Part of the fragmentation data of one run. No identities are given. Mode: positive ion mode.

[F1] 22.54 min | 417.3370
Large, > 15 %:
117.011; 147.022; 147.118; 165.033; 229.005; 361.099
Small, ≤ 15 %:
159.023; 198.011; 205.068; 210.994; 265.263; 305.033

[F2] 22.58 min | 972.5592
Large, > 15 %:
369.124; 487.354; 622.550; 637.915; 652.591; 659.437; 722.401; 762.323; 778.751; 795.147; 836.759; 886.317; 887.473; 891.075; 928.247; 936.419; 944.285; 950.576; 954.435; 963.580
Small, ≤ 15 %:
518.394; 716.067

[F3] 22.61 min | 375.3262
Large, > 15 %:
263.050; 319.113
Small, ≤ 15 %:
155.109; 172.135; 375.332

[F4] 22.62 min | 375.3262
Large, > 15 %:
135.053; 172.097; 188.050; 319.102
Small, ≤ 15 %:
107.128; 109.124; 111.056; 117.073; 125.076; 142.185; 152.065; 153.066; 155.057; 170.084; 171.156; 216.134; 217.122; 263.075; 320.154

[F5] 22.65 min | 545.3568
Large, > 15 %:
468.687; 485.382; 486.970; 509.281; 527.437; 528.394
Small, ≤ 15 %:
244.285; 255.161; 278.259; 279.118; 316.140; 317.310; 319.323; 330.963; 351.360; 353.215; 364.884; 384.162; 417.269; 419.385; 433.303; 435.468; 447.492; 448.852; 459.295; 460.110; 462.971; 466.504; 482.580; 487.677; 489.316; 499.736; 510.363; 513.449; 517.263; 536.399

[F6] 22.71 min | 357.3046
Large, > 15 %:
115.039; 245.156; 301.194; 339.320; 340.263
Small, ≤ 15 %:
113.135; 129.043; 132.999; 199.230; 203.169; 208.225; 217.040; 221.196; 227.226; 239.230; 241.087; 244.205; 247.234; 257.125; 258.028; 265.224; 267.030; 269.093; 281.326; 284.976; 297.223; 311.268; 312.369; 313.252; 315.111; 316.024; 321.335; 325.255; 326.865; 329.332; 341.093

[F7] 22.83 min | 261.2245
Large, > 15 %:
243.185
Small, ≤ 15 %:
121.105; 135.130; 144.995; 147.160; 149.105; 153.143; 159.130; 161.094; 163.116; 173.088; 175.159; 177.124; 187.100; 201.171; 215.226; 233.204

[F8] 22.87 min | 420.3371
Large, > 15 %:
171.160; 403.350
Small, ≤ 15 %:
365.228; 401.399

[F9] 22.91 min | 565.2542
Large, > 15 %:
509.163
Small, ≤ 15 %:
215.161; 241.203; 271.243; 279.136; 281.342; 309.359; 335.119; 453.154; 509.997; 547.653

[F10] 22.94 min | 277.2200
Large, > 15 %:
243.262; 259.282; 261.319
Small, ≤ 15 %:
95.089; 128.036; 132.116; 135.160; 137.181; 142.032; 145.106; 159.194; 161.107; 163.200; 165.207; 173.142; 177.150; 179.193; 180.232; 187.135; 191.153; 193.137; 194.039; 205.242; 231.256; 232.195; 233.193; 235.288; 236.268; 249.215; 260.311; 271.734

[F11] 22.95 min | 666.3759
Large, > 15 %:
509.191; 565.254; 621.317
Small, ≤ 15 %:
215.146; 223.055; 271.209; 279.117; 335.181; 433.159; 453.128

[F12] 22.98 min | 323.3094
Large, > 15 %:
267.111; 278.320; 282.026; 287.306; 305.329
Small, ≤ 15 %:
99.112; 149.144; 151.105; 154.882; 157.179; 163.208; 177.198; 179.109; 181.169; 183.013; 185.107; 189.193; 191.198; 197.234; 213.096; 221.209; 227.228; 233.074; 235.284; 239.043; 250.191; 259.243; 261.222; 262.112; 263.302; 279.274; 291.237; 293.173; 295.247; 306.295; 315.277

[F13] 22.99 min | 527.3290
Large, > 15 %:
191.070; 398.130; 454.171; 510.219
Small, ≤ 15 %:
135.010; 149.028; 452.241; 508.772; 510.918

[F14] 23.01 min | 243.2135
Large, > 15 %:
121.129; 131.028; 133.134; 145.109; 147.144; 159.068; 161.075; 173.146; 175.133; 187.100; 201.132; 215.205; 225.215
Small, ≤ 15 %:
105.060; 107.129; 119.084; 123.138; 135.137; 149.151; 163.167; 171.131; 173.958

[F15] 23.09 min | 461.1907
Large, > 15 %:
433.158
Small, ≤ 15 %:
147.118; 215.145; 223.054; 245.000; 271.208; 279.117; 321.032; 377.095; 461.190

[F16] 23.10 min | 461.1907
Large, > 15 %:
433.156
Small, ≤ 15 %:
271.223; 279.076; 335.151; 405.130; 434.008

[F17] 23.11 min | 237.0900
Large, > 15 %:
116.969; 195.038; 237.086
Small, ≤ 15 %:
134.980; 152.991

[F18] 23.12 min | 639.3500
Large, > 15 %:
337.027; 338.031; 393.091; 394.094; 395.095; 526.188; 527.192; 582.251; 583.254
Small, ≤ 15 %:
147.118; 148.121; 239.049; 240.053; 295.110; 331.133; 339.032; 470.123; 471.128; 498.561; 525.183; 554.264

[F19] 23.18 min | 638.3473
Large, > 15 %:
526.189; 582.252
Small, ≤ 15 %:
337.027; 393.091; 394.095; 525.185; 581.248

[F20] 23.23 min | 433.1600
Large, > 15 %:
279.084; 320.934; 322.874; 377.088
Small, ≤ 15 %:
159.074; 209.051; 210.974; 215.067; 222.994; 244.969; 279.990; 318.863; 321.950; 335.178; 373.415; 376.276; 378.045; 388.263; 414.686; 415.308; 416.389

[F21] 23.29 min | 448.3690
Large, > 15 %:
171.104; 403.267
Small, ≤ 15 %:
348.826; 388.286; 393.207; 430.400; 431.402; 432.207; 439.920

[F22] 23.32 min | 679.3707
Large, > 15 %:
336.273; 524.996; 591.440; 605.505; 637.887; 661.446; 662.476
Small, ≤ 15 %:
166.167; 184.012; 241.228; 256.100; 297.329; 384.254; 391.281; 393.475; 407.281; 431.346; 447.285; 455.081; 462.543; 464.117; 477.543; 493.432; 511.474; 536.373; 538.488; 578.369; 593.979; 602.373; 615.966; 618.688; 619.492; 623.530; 634.800; 644.241; 670.681

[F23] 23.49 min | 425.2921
Large, > 15 %:
407.410; 408.391
Small, ≤ 15 %:
219.120; 267.285; 269.297; 313.337; 322.366; 325.404; 328.247; 353.345; 365.291; 369.078; 379.245; 383.316; 397.437; 409.365

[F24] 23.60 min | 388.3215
Large, > 15 %:
343.152; 370.268; 371.228; 388.319
Small, ≤ 15 %:
167.125; 177.010; 195.181; 220.210; 227.274; 233.029; 246.308; 262.776; 268.285; 269.338; 283.264; 287.340; 297.373; 307.202; 311.266; 325.374; 328.262; 331.087; 332.138; 333.144; 334.183; 344.160; 352.120; 354.087; 356.125; 372.336; 378.738

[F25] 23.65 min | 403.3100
Large, > 15 %:
171.077; 284.280; 343.147; 347.145; 357.362; 385.275; 386.271
Small, ≤ 15 %:
109.121; 123.125; 127.082; 153.167; 163.120; 195.197; 207.219; 231.243; 247.228; 279.239; 286.030; 293.128; 301.226; 303.307; 317.852; 322.224; 326.059; 327.345; 329.043; 331.172; 332.663; 340.355; 344.171; 345.273; 358.293; 361.372; 367.397; 371.341; 394.214

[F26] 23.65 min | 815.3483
Large, > 15 %:
116.969; 184.074; 195.038
Small, ≤ 15 %:
151.100; 255.234; 407.217; 469.362

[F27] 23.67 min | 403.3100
Large, > 15 %:
171.184; 284.319; 357.408; 358.349; 385.373; 386.436
Small, ≤ 15 %:
111.106; 116.869; 123.098; 130.133; 163.142; 165.105; 189.143; 209.269; 217.096; 245.229; 249.163; 255.162; 259.195; 263.847; 285.306; 287.319; 291.159; 315.087; 329.303; 333.213; 339.246; 341.196; 343.229; 344.242; 347.174; 359.446; 367.438; 368.402; 371.275; 387.424

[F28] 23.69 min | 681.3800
Large, > 15 %:
194.923; 311.300; 379.307; 453.289; 609.534; 621.413; 622.397; 663.358; 670.304; 672.301; 673.051
Small, ≤ 15 %:
175.196; 260.957; 279.269; 328.249; 385.270; 410.313; 449.023; 466.699; 489.423; 496.551; 499.187; 531.435; 597.211; 607.470; 617.620; 623.698; 627.152; 628.497; 639.144; 645.320; 647.082; 649.333; 654.118; 661.207; 664.219

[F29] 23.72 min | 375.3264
Large, > 15 %:
263.050; 319.113
Small, ≤ 15 %:
109.102; 125.098; 155.109; 375.328

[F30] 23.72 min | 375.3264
Large, > 15 %:
125.085; 142.058; 155.097; 171.150; 172.087; 188.104; 216.120; 217.116; 319.056
Small, ≤ 15 %:
107.147; 109.085; 111.119; 117.136; 135.084; 137.081; 144.105; 153.141; 170.080; 173.112; 261.177; 263.124; 284.279; 357.340

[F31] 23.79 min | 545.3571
Large, > 15 %:
348.869; 401.256; 455.414; 489.341; 526.606; 527.260; 527.862; 528.592; 537.010
Small, ≤ 15 %:
179.193; 193.020; 215.777; 257.263; 275.858; 283.280; 300.349; 307.179; 325.660; 370.326; 374.125; 377.358; 379.276; 399.259; 417.364; 424.378; 438.366; 453.397; 460.263; 482.465; 499.518; 500.433; 503.738; 505.027; 517.197; 520.534; 532.951

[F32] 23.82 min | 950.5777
Large, > 15 %:
544.264; 621.436; 651.909; 683.204; 780.309; 865.453; 906.678; 932.591; 933.387
Small, ≤ 15 %:
330.202; 465.488; 509.322; 551.589; 603.706; 654.747; 659.357; 756.767; 818.654; 832.365; 848.310; 879.880; 882.554; 894.439; 901.743; 923.417

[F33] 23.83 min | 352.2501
Large, > 15 %:
95.087; 98.976; 109.102; 116.970; 277.162; 292.198; 310.209; 317.287; 335.298
Small, ≤ 15 %:
100.091; 110.950; 114.004; 135.118; 137.133; 159.019; 206.868; 243.971; 279.234; 326.042

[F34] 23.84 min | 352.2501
Large, > 15 %:
165.063; 193.068; 194.001; 210.086; 292.166; 306.290; 334.287; 335.289
Small, ≤ 15 %:
81.026; 136.020; 150.088; 152.951; 166.182; 167.084; 203.203; 221.209; 225.124; 235.245; 238.062; 247.231; 250.124; 251.105; 272.964; 278.199; 279.264; 280.289; 282.204; 289.261; 293.170; 296.201; 310.277; 310.992; 317.347; 324.203; 336.140; 352.246

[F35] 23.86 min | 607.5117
Large, > 15 %:
271.310; 272.322; 279.201; 283.342; 336.278; 337.250; 495.303; 549.527; 550.700; 551.436; 589.287; 590.296
Small, ≤ 15 %:
175.098; 241.089; 242.064; 243.111; 281.239; 298.171; 299.064; 335.231; 355.329; 357.249; 387.899; 461.280; 494.309; 497.865; 513.100; 525.206; 547.270; 548.138; 552.195; 561.756; 571.373; 595.853; 598.032; 600.093

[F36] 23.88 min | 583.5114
Large, > 15 %:
527.253; 528.258
Small, ≤ 15 %:
219.203; 525.231; 526.249; 565.425; 566.340

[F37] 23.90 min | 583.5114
Large, > 15 %:
526.211; 527.275; 528.293
Small, ≤ 15 %:
219.259; 339.395; 353.308; 455.345; 471.251; 534.433; 565.439; 566.460

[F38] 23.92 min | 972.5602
Large, > 15 %:
306.351; 321.302; 352.233; 407.427; 521.559; 643.493; 687.560; 737.469; 742.831; 884.494; 907.335; 913.600; 928.987; 945.197; 954.364; 955.825
Small, ≤ 15 %:
329.274; 738.652; 836.826; 887.053; 901.348; 912.713

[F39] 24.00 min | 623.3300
Large, > 15 %:
147.118; 245.000; 433.158; 434.162; 435.164; 623.323
Small, ≤ 15 %:
91.055; 133.102; 148.122; 149.124; 161.134; 189.165; 190.169; 223.054; 224.057; 239.049; 240.053; 246.004; 247.005; 279.117; 295.113; 296.115; 321.033; 322.035; 377.095; 378.098; 379.101

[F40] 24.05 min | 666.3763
Large, > 15 %:
509.190; 565.254; 621.317
Small, ≤ 15 %:
215.145; 223.054; 271.208; 279.117; 335.180; 433.159; 453.127

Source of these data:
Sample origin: Mus musculus
Mass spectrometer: LTQ Orbitrap Velos
Preparation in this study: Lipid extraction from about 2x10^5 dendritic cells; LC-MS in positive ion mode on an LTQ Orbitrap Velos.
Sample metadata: time: 8 h; treatment: mock inoculum; material: dendritic cells; method: lipidomics, positive mode, LTQ Orbitrap Velos
Dataset: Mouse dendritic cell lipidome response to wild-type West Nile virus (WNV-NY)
